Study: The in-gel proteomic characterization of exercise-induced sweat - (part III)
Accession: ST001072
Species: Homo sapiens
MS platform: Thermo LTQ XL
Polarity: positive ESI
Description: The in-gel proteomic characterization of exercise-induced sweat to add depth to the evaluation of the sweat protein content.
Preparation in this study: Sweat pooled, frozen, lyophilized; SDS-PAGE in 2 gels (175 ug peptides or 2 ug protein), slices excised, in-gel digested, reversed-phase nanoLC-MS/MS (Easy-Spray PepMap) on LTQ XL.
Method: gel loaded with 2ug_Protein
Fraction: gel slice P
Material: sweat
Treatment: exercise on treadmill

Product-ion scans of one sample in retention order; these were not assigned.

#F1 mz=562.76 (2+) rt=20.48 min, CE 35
mz: [849.50,554.08,475.32,501.57,545.24,553.28,606.41,544.15,850.46,443.10,546.07,478.92,734.46,978.45,650.29,1004.50,457.27,391.12,276.22,960.40,832.48,388.34,961.44,275.25,633.27,950.58,519.39,258.14,530.09,979.50,518.64,492.72,476.32,801.47,531.73,527.17]
i: [100,85,60,58,56,41,31,29,29,27,23,21,21,20,19,19,16,14,14,13,12,12,11,11,10,10,10,10,9,9,8,7,7,7,6,6]

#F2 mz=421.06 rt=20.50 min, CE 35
mz: [210.00,404.07,403.09,402.41,411.54,412.33]
i: [100,37,15,3,3,2]

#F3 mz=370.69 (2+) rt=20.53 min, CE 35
mz: [322.35,643.44,431.27,644.48,546.41,310.17,362.09,352.07,361.04,353.18,432.27,566.27,547.40,175.05,313.92,327.23,584.34,213.16,195.13,313.19,413.25,303.17,354.41]
i: [100,92,26,23,18,17,14,7,7,7,5,5,4,4,3,3,2,2,2,2,2,2,2]

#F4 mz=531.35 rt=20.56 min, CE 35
mz: [513.39,296.18,385.17,331.25,357.18,218.20,272.18,418.33,314.17,367.23,495.37,200.14,201.09,496.47,339.17,512.68,340.17,254.11,322.22,227.22,428.43,400.27,313.40,383.30,173.12,478.49,251.25,403.13,477.88,466.43,270.15,501.26,203.07,514.21,183.16,300.06]
i: [100,35,33,32,29,27,23,18,14,14,12,10,10,9,8,7,6,6,6,5,5,5,4,4,4,3,3,3,3,3,2,2,2,2,2,2]

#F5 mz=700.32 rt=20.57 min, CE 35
mz: [232.13,682.44,571.43,347.25,570.50,681.59,664.40,572.43,380.19,215.12,553.36,330.12,312.19,554.20,622.39,683.38,652.50,669.46,441.25,665.38,423.24,670.48,640.48,459.31,284.17,329.25,458.36,552.28,525.43,269.23]
i: [100,80,56,23,23,17,16,11,9,6,6,5,5,4,4,4,4,4,3,3,3,3,3,3,2,2,2,2,2,2]

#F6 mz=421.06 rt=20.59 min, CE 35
mz: [210.05,404.11,403.28,402.51,411.76,178.07]
i: [100,28,15,4,2,2]

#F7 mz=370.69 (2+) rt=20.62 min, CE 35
mz: [322.37,643.49,431.35,644.46,546.47,310.17,361.64,362.45,352.07,353.12,547.44,432.49,566.35,175.09,360.67,303.24,584.32,311.24,413.35,355.08,195.20,354.24,213.03]
i: [100,82,25,24,17,15,10,8,7,7,5,4,4,4,4,3,2,2,2,2,2,2,2]

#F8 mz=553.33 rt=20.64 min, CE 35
mz: [425.29,535.33,354.14,407.23,523.36,543.62]
i: [100,8,4,4,2,2]

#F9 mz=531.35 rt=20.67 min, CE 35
mz: [513.30,385.16,296.13,331.37,218.16,357.24,272.10,418.31,314.14,367.19,495.37,200.28,496.45,201.15,340.18,339.22,254.19,322.30,400.27,227.05,383.31,478.42,428.31,251.28,173.16,270.13,313.44,199.59,278.09,185.05,203.23]
i: [100,33,29,29,26,26,24,15,14,13,11,8,7,7,7,6,5,5,5,5,4,4,4,3,3,3,2,2,2,2,2]

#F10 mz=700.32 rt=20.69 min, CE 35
mz: [232.14,682.50,571.39,347.17,570.52,681.69,664.47,380.21,572.36,215.21,312.11,330.23,554.35,553.37,683.43,652.45,663.87,640.44,423.19,329.18,284.19,459.28,669.40,441.30,665.50,405.15,476.31,622.48,269.22,670.39]
i: [100,65,46,23,16,13,12,9,9,6,6,5,5,5,4,4,3,3,3,3,3,2,2,2,2,2,2,2,2,2]

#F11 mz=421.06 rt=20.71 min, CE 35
mz: [210.01,404.11,403.27,402.40]
i: [100,32,15,2]

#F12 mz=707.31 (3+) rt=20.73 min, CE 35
mz: [686.33,475.36,865.57,849.58,987.84,689.30,1085.61,606.40,690.20,1101.55,698.66,509.58,622.37,734.53,695.74,750.68,697.98,501.24,733.55,680.41,850.52,1086.59,966.56,677.27,866.69,979.27,497.26,741.55,1053.64,388.34,950.43,1019.61,685.29,742.66,551.46,691.22]
i: [100,55,46,45,37,36,36,28,28,27,26,23,21,21,17,16,15,15,15,15,14,13,13,13,13,13,12,12,12,12,12,11,11,10,10,10]

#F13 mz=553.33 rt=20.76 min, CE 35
mz: [425.29,535.39,354.19,407.29,543.66,523.44,534.43]
i: [100,9,5,4,3,2,2]

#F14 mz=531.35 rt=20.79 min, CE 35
mz: [513.35,331.25,385.21,357.23,296.23,218.10,272.11,314.04,418.29,367.21,495.39,200.18,201.18,496.44,339.48,322.23,227.09,254.19,340.28,428.31,400.38,383.35,295.60,478.45,251.19,403.25,173.13,270.15]
i: [100,30,29,27,27,26,23,17,15,12,11,9,8,7,7,6,5,5,5,5,4,4,4,4,3,3,3,2]

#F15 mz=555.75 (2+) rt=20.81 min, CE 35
mz: [546.95,537.50,849.54,525.37,475.38,538.52,606.42,536.87,501.51,734.50,427.32,964.46,850.60,262.13,619.28,388.29,505.18,636.32,377.20,426.37,275.14,258.16,818.43,511.32,507.33,946.63,488.25,965.46,359.15,545.60,529.59,234.16,476.37,618.32,717.40,836.44]
i: [100,93,43,34,34,25,20,19,14,13,10,10,9,9,8,7,7,7,6,6,6,5,5,5,5,4,4,4,4,4,4,4,4,4,4,3]

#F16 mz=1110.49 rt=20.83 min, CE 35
mz: [1093.66,1092.70,818.31,734.60,717.55,1091.70,705.17,716.58,964.58,1075.63,836.45,475.31,946.45,801.32,619.23,687.26,606.36,849.32,1074.64,688.27,488.26,709.31,1019.61,800.38,947.42,670.20,618.25,1045.60,727.40,505.23,636.34,723.28,929.50,588.41,689.34,487.45]
i: [100,52,19,17,14,13,11,10,10,10,9,9,8,6,6,5,5,5,5,5,4,4,4,4,4,4,4,4,4,3,3,3,3,3,3,3]

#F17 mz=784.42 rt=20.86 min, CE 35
mz: [766.61,543.36,749.51,765.93,767.51,525.36,596.39,671.45,653.54,756.55,775.60,719.57,428.34,614.38,748.50,739.51,638.40,654.46,681.42,636.44,669.78,541.44,355.20,731.53,357.32,774.67,598.16,717.56,655.39,722.54,468.36,523.37,656.48,373.23,663.22,466.30]
i: [100,100,45,38,32,26,17,17,15,15,14,13,13,12,12,10,10,10,8,8,7,7,7,6,6,6,6,5,5,5,5,5,5,4,4,4]

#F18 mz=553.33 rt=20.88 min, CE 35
mz: [425.31,535.34,354.19,407.34,534.39,523.37,544.48,543.62]
i: [100,9,4,3,2,2,2,2]

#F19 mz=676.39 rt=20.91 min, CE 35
mz: [658.46,389.30,502.35,258.19,512.34,276.23,270.06,530.26,401.23,288.00,494.23,240.02,373.25,484.28,399.28,628.56,485.30,243.15,371.23,417.14,356.32,381.26,467.23,657.43,354.19,372.18,222.13,398.63,383.23,640.40,330.28,425.26,646.51,623.39,353.16,466.21]
i: [100,84,81,69,59,58,53,46,44,39,34,24,22,21,21,20,20,19,16,15,15,14,14,14,13,13,12,12,12,11,11,11,11,10,10,10]

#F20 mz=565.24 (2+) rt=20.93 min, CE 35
mz: [849.49,475.39,526.39,556.47,606.42,517.45,655.23,547.15,467.05,983.45,734.49,548.02,555.56,524.13,494.90,281.00,388.34,850.54,837.31,855.35,396.12,457.33,478.89,263.09,832.48,275.21,638.28,965.56,253.01,507.22,258.23,637.38,966.44,501.41,445.27,546.29]
i: [100,71,57,55,41,37,32,29,28,24,22,21,18,18,17,15,13,12,11,11,10,10,10,9,9,9,7,7,7,7,7,6,6,6,6,6]

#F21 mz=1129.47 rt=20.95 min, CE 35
mz: [1111.56,837.34,717.46,734.49,855.32,1112.67,716.48,965.44,475.27,983.43,1019.60,655.29,724.28,606.44,706.32,849.49,820.48,819.40,1110.50,689.26,742.35,524.20,637.30,1093.44,948.38,1085.55,984.46,947.39,1001.57,707.28,579.31,727.29,578.20,723.32,838.38,588.45]
i: [100,73,59,55,44,39,32,30,29,26,22,22,20,19,19,18,16,16,12,12,12,12,12,11,11,11,10,10,10,9,9,9,9,9,8,8]

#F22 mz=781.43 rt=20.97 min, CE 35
mz: [717.49,389.20,536.43,635.45,571.30,393.31,763.64,690.49,618.47,554.44,506.47,607.51]
i: [100,8,4,4,4,4,3,3,3,2,2,2]

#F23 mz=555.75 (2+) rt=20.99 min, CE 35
mz: [537.37,546.97,849.54,475.35,538.46,525.47,606.46,501.31,734.56,427.38,262.07,850.56,546.37,377.09,388.28,505.18,964.59,524.86,619.18,507.38,636.30,488.13,426.34,275.09,529.58,836.41,359.06,501.96,258.24,476.52,618.18,545.57,818.49,234.02,717.40,946.49]
i: [100,91,38,29,27,27,15,12,10,9,8,7,7,7,6,6,6,6,6,6,5,5,5,5,4,4,4,4,4,4,4,4,3,3,3,3]

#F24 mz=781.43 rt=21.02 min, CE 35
mz: [717.48,389.23,635.33,536.44,571.38,618.35,393.32,763.64,506.38,690.50,554.49,607.36]
i: [100,7,5,5,4,3,3,3,3,3,2,2]

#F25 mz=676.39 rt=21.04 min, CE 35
mz: [658.50,502.30,389.28,258.12,512.26,276.13,530.28,270.22,288.00,399.01,401.32,494.29,240.09,373.22,628.56,484.43,383.26,485.33,417.23,354.10,371.15,467.29,356.21,222.11,381.31,372.22,243.32,657.59,466.41,623.36,640.45,353.16,646.48,330.25,269.54,296.17]
i: [100,91,83,71,61,58,54,54,51,41,35,31,26,24,22,21,20,19,19,18,18,17,16,15,15,15,14,14,13,12,12,12,12,11,11,9]

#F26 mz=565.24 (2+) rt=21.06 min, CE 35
mz: [849.46,475.36,467.07,556.24,547.16,526.24,606.40,655.22,517.32,548.10,734.45,983.44,555.34,281.13,494.76,445.14,388.22,557.01,855.31,546.28,524.24,638.23,457.28,850.50,517.97,396.27,275.08,832.51,837.30,478.84,263.09,637.11,507.25,476.42,258.20,965.44]
i: [100,79,78,72,64,57,44,34,30,29,26,25,20,18,16,16,16,15,13,12,12,12,12,11,11,10,10,10,9,9,9,8,7,7,7,7]

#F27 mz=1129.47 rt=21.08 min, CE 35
mz: [1111.66,837.46,734.45,1112.65,983.28,855.32,717.41,475.36,716.58,1110.91,965.46,1019.54,655.33,849.56,820.45,706.33,724.37,606.51,819.42,1064.54,637.35,689.18,742.35,966.47,836.86,948.37,984.44,524.11,578.14,947.43,1093.51,1094.52,688.21,1051.54,709.46,1085.73]
i: [100,69,66,50,44,43,39,38,33,32,28,27,26,22,20,20,17,17,15,14,14,14,13,13,13,12,12,12,11,11,11,11,11,10,10,10]

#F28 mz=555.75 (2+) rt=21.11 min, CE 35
mz: [537.50,547.02,849.54,525.30,475.35,538.49,536.85,606.39,546.18,501.45,734.51,427.30,261.97,964.48,505.23,850.66,388.18,619.28,636.28,507.35,359.11,377.10,476.35,275.26,529.64,234.18,426.34,818.36,510.99,947.39,519.10,836.41,258.26,488.20,832.41,946.33]
i: [100,100,45,37,30,25,21,18,15,14,12,9,8,8,8,7,7,7,6,6,5,5,5,5,5,5,5,4,4,4,4,4,4,4,4,4]

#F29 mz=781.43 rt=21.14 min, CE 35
mz: [717.48,389.18,635.30,536.21,571.37,393.29,618.43,690.56,763.47,506.45,607.33,554.48,472.23]
i: [100,7,5,5,4,4,3,3,3,3,2,2,2]

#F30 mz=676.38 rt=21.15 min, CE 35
mz: [658.47,502.34,389.27,258.12,276.14,512.26,530.28,270.23,401.27,494.21,399.28,288.22,240.12,628.56,484.30,373.21,485.35,417.11,383.14,243.15,467.30,372.16,371.17,354.20,381.18,222.07,356.19,330.14,657.55,269.59,287.55,353.30,623.41,466.32,425.35,646.48]
i: [100,85,69,67,57,56,47,41,37,30,28,28,21,20,20,18,17,17,17,16,16,15,15,15,15,14,14,14,13,13,13,13,12,11,10,10]

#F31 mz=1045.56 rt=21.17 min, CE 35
mz: [1027.66,1028.77,1015.69,1001.63,758.53,1009.67,741.53,997.66,1010.68,845.53,521.34,983.74,828.53,827.59,652.34,634.46,698.54,391.19,489.42,503.27,932.66,590.42,573.45,539.27,680.53,1011.60,740.68,584.45,749.56,810.67,967.51,504.21,980.65,408.27,992.65,472.36]
i: [100,37,33,29,18,9,9,8,8,7,6,6,4,4,4,4,3,3,3,3,3,3,3,3,2,2,2,2,2,2,2,2,2,2,2,2]

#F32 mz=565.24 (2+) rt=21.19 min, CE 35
mz: [466.99,849.56,475.44,547.15,526.45,555.70,556.58,606.35,554.52,517.32,548.02,655.30,546.53,445.17,734.55,983.39,524.13,494.76,281.02,855.38,388.35,457.30,542.55,263.05,275.22,850.55,837.42,638.22,478.69,832.41,517.98,396.25,534.07,493.42,507.03,474.83]
i: [100,85,64,56,50,48,47,42,32,30,26,24,22,21,17,16,16,16,13,11,10,10,9,8,8,8,7,7,7,7,6,6,6,6,6,6]

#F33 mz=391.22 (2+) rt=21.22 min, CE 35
mz: [359.24,373.98,506.37,373.31,382.77,336.70,359.88,147.04,276.12,635.35,372.25,280.13,382.16,326.29,259.05,363.17,325.29,246.14,130.08,328.20,618.32,617.45,350.75,634.48,507.39,383.43,165.06,327.26,536.31,371.22,345.24,129.10,355.23,277.10,347.18,297.09]
i: [100,37,30,29,26,23,19,14,14,11,11,10,8,7,7,7,7,6,6,6,6,6,6,5,5,5,4,4,4,4,4,4,3,3,3,3]

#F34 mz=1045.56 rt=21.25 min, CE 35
mz: [1027.64,1028.67,1015.69,1001.69,758.49,997.65,1009.63,741.57,1010.64,845.53,521.28,983.62,698.35,827.50,828.56,634.50,391.24,566.34,590.29,573.47,810.63,539.37,652.50,992.70,489.35,980.73,1011.65,1001.09,749.46,497.37,932.67,503.38,359.33,985.63,740.75,914.63]
i: [100,37,34,28,19,10,9,9,9,7,7,6,5,4,4,4,4,3,3,3,3,3,3,3,3,3,3,3,3,2,2,2,2,2,2,2]

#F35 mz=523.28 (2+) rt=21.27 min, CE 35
mz: [414.26,505.37,423.34,758.48,379.74,590.42,845.53,514.27,405.60,238.13,414.97,270.13,489.31,376.21,661.48,370.86,496.51,504.42]
i: [100,32,30,21,16,13,13,10,9,6,5,4,4,3,3,3,2,2]

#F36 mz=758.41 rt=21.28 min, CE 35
mz: [740.57,741.55,714.49,698.48,480.31,723.50,722.52,497.33,696.47,566.42,680.54,567.45,479.51,629.35,724.55,434.29,521.25,365.17,584.47,549.30,252.07,359.29,489.48,601.47,728.50,697.63,270.10,573.44,661.45,602.52,706.41,548.29,590.32,683.53,462.41,383.25]
i: [100,92,38,19,13,13,11,10,10,10,10,10,8,8,8,8,7,7,7,7,7,7,7,7,6,6,6,6,6,5,5,5,5,5,5,4]

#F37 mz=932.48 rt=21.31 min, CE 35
mz: [914.65,902.61,915.57,888.57,914.01,741.48,758.49,884.60,897.61,896.60,521.25,539.30,827.43,698.51,723.31,870.48,573.46,584.38,898.54,590.32,359.22,503.25,497.39,391.29,489.34,408.15,636.36,722.54,566.41,879.51,472.43,885.54,680.59,867.50,390.17,706.15]
i: [100,50,46,32,23,21,20,17,13,12,10,8,8,7,7,6,6,6,6,6,5,5,5,5,5,5,5,4,4,4,4,4,4,4,3,3]

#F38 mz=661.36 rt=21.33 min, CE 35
mz: [643.46,644.42,617.44,626.44,642.57,627.41,359.19,582.44,472.32,625.49,599.50,342.16,341.21,489.23,455.36,583.49,566.52,609.52,608.41,262.34,600.55,469.33,613.51,584.41,487.42,400.39,631.42,572.42,245.28,316.23,299.24,424.23,268.35,382.04,376.23,596.39]
i: [100,55,31,15,13,12,11,11,10,8,6,5,5,5,5,4,4,4,4,4,4,3,3,3,3,3,3,3,3,2,2,2,2,2,2,2]

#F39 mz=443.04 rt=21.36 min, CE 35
mz: [265.98,426.12,200.04,265.01,323.03,336.09,425.36,232.10,156.04,178.09,234.19,424.42,383.96,334.14]
i: [100,36,34,29,16,12,11,9,6,3,3,3,3,3]

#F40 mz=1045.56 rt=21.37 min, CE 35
mz: [1027.75,1028.68,1015.69,1001.66,758.53,1027.15,1009.76,1010.72,997.68,845.60,521.27,741.61,983.71,827.56,740.98,698.42,828.52,634.41,980.63,590.43,652.39,489.34,391.13,810.53,1011.69,504.16,573.47,503.26,985.65,932.59,584.31,992.55,749.51,723.50,566.37,539.45]
i: [100,41,36,34,19,11,10,10,10,9,9,7,7,5,4,4,4,4,4,4,4,4,3,3,3,3,3,3,3,3,3,3,3,3,3,3]
